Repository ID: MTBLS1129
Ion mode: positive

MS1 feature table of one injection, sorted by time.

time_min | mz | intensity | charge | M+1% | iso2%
3.10 | 572.688 | 3.7e3 | 3 | 100 | -
3.10 | 274.968 | 3.2e3 | - | - | -
3.10 | 617.315 | 2.0e4 | 1 | 30 | 8
3.11 | 518.239 | 1.1e4 | 3 | 76 | -
3.11 | 488.759 | 6.0e3 | - | - | -
3.11 | 776.854 | 5.4e3 | 2 | 78 | -
3.11 | 488.508 | 5.1e3 | 2 | 69 | -
3.11 | 651.007 | 4.9e3 | 3 | 120 | -
3.11 | 768.874 | 3.1e3 | 2 | 79 | -
3.11 | 326.066 | 3.0e3 | - | - | -
3.11 | 388.933 | 9.4e3 | 2 | 39 | -
3.11 | 389.184 | 7.6e3 | - | - | -
3.11 | 620.317 | 5.1e3 | 2 | 54 | -
3.11 | 693.858 | 4.6e3 | 2 | 85 | -
3.12 | 486.585 | 2.0e4 | 3 | 81 | -
3.12 | 548.051 | 1.9e4 | 2 | 34 | -
3.12 | 547.801 | 1.5e4 | 2 | 81 | -
3.12 | 729.373 | 8.9e3 | 2 | 80 | -
3.12 | 730.061 | 5.8e3 | 3 | 162 | -
3.12 | 167.551 | 3.1e3 | - | - | -
3.12 | 463.237 | 3.9e3 | - | - | -
3.12 | 463.437 | 3.7e3 | - | - | -
3.12 | 445.301 | 3.5e3 | - | - | -
3.12 | 578.794 | 3.4e3 | 2 | 82 | -
3.12 | 579.043 | 3.3e3 | - | - | -
3.13 | 674.686 | 2.1e4 | 3 | 116 | -
3.13 | 489.556 | 7.5e3 | 2 | 64 | -
3.13 | 515.754 | 5.6e3 | - | - | -
3.13 | 516.004 | 5.5e3 | - | - | -
3.13 | 687.337 | 4.0e3 | 3 | 116 | -
3.13 | 680.365 | 3.8e3 | - | - | -
3.13 | 478.416 | 3.1e3 | 3 | 54 | -
3.13 | 717.119 | 1.6e4 | 2 | 46 | -
3.13 | 573.897 | 1.5e4 | - | - | -
3.13 | 507.017 | 1.2e4 | - | - | -
3.13 | 574.098 | 1.1e4 | - | - | -
3.13 | 716.869 | 1.0e4 | 2 | 125 | -
3.13 | 588.305 | 9.3e3 | - | - | -
3.13 | 573.697 | 8.0e3 | - | - | -
3.13 | 489.807 | 7.7e3 | - | - | -
3.13 | 574.298 | 6.9e3 | - | - | -
3.13 | 587.902 | 6.8e3 | - | - | -
3.13 | 326.825 | 5.7e3 | 3 | 64 | -
3.13 | 734.627 | 5.6e3 | 2 | 118 | -
3.13 | 652.406 | 5.0e3 | 3 | 102 | -
3.13 | 574.497 | 3.1e3 | - | - | -
3.14 | 734.878 | 1.2e4 | 2 | 45 | -
3.14 | 588.103 | 1.0e4 | - | - | -
3.14 | 257.979 | 9.1e3 | - | - | -
3.14 | 734.375 | 5.6e3 | - | - | -
3.14 | 690.375 | 4.0e3 | 3 | 87 | -
3.14 | 490.423 | 3.2e3 | - | - | -
3.14 | 599.308 | 3.2e3 | - | - | -
3.14 | 521.282 | 3.0e3 | 2 | 64 | -
3.14 | 273.166 | 2.0e4 | 1 | 14 | -
3.15 | 607.917 | 1.7e4 | - | - | -
3.15 | 608.118 | 1.6e4 | - | - | -
3.15 | 643.339 | 1.5e4 | - | - | -
3.15 | 643.541 | 1.5e4 | - | - | -
3.15 | 607.718 | 1.1e4 | 1 | 17 | -
3.15 | 608.320 | 9.5e3 | - | - | -
3.15 | 759.646 | 9.4e3 | 2 | 58 | -
3.15 | 545.254 | 8.3e3 | - | - | -
3.15 | 545.002 | 6.8e3 | 2 | 72 | -
3.15 | 726.668 | 5.4e3 | - | - | -
3.15 | 507.101 | 5.2e3 | - | - | -
3.15 | 608.520 | 5.2e3 | - | - | -
3.15 | 628.931 | 4.4e3 | - | - | -
3.15 | 803.673 | 4.3e3 | 2 | 133 | -
3.15 | 291.112 | 4.3e3 | - | - | -
3.15 | 726.344 | 4.2e3 | - | - | -
3.15 | 629.130 | 3.7e3 | - | - | -
3.15 | 727.003 | 3.4e3 | - | - | -
3.15 | 236.999 | 3.2e3 | - | - | -
3.15 | 654.536 | 3.0e3 | - | - | -
3.15 | 629.331 | 2.9e3 | - | - | -
3.16 | 536.284 | 1.2e4 | 3 | 52 | -
3.16 | 629.914 | 1.2e4 | - | - | -
3.16 | 643.139 | 8.4e3 | 1 | 26 | 30
3.16 | 643.741 | 8.2e3 | - | - | -
3.16 | 629.514 | 7.9e3 | 1 | 27 | -
3.16 | 217.107 | 7.5e3 | - | - | -
3.16 | 536.119 | 6.8e3 | 3 | 142 | -
3.16 | 465.214 | 5.9e3 | 1 | 35 | -
3.16 | 803.919 | 5.6e3 | - | - | -
3.16 | 759.395 | 5.6e3 | 2 | 150 | -
3.16 | 656.366 | 4.8e3 | 2 | 80 | -
3.16 | 643.941 | 4.5e3 | 1 | 65 | -
3.16 | 559.343 | 3.8e3 | - | - | -
3.16 | 173.081 | 3.8e3 | - | - | -
3.16 | 260.185 | 1.6e4 | - | - | -
3.16 | 629.714 | 1.4e4 | - | - | -
3.16 | 786.892 | 1.4e4 | 2 | 53 | -
3.16 | 588.578 | 9.2e3 | - | - | -
3.16 | 588.322 | 9.0e3 | 2 | 69 | -
3.16 | 786.640 | 8.4e3 | 2 | 139 | -
3.16 | 624.674 | 7.5e3 | 3 | 107 | -
3.16 | 630.116 | 7.1e3 | - | - | -
3.16 | 783.146 | 5.2e3 | - | - | -
3.16 | 782.898 | 4.8e3 | 2 | 78 | -
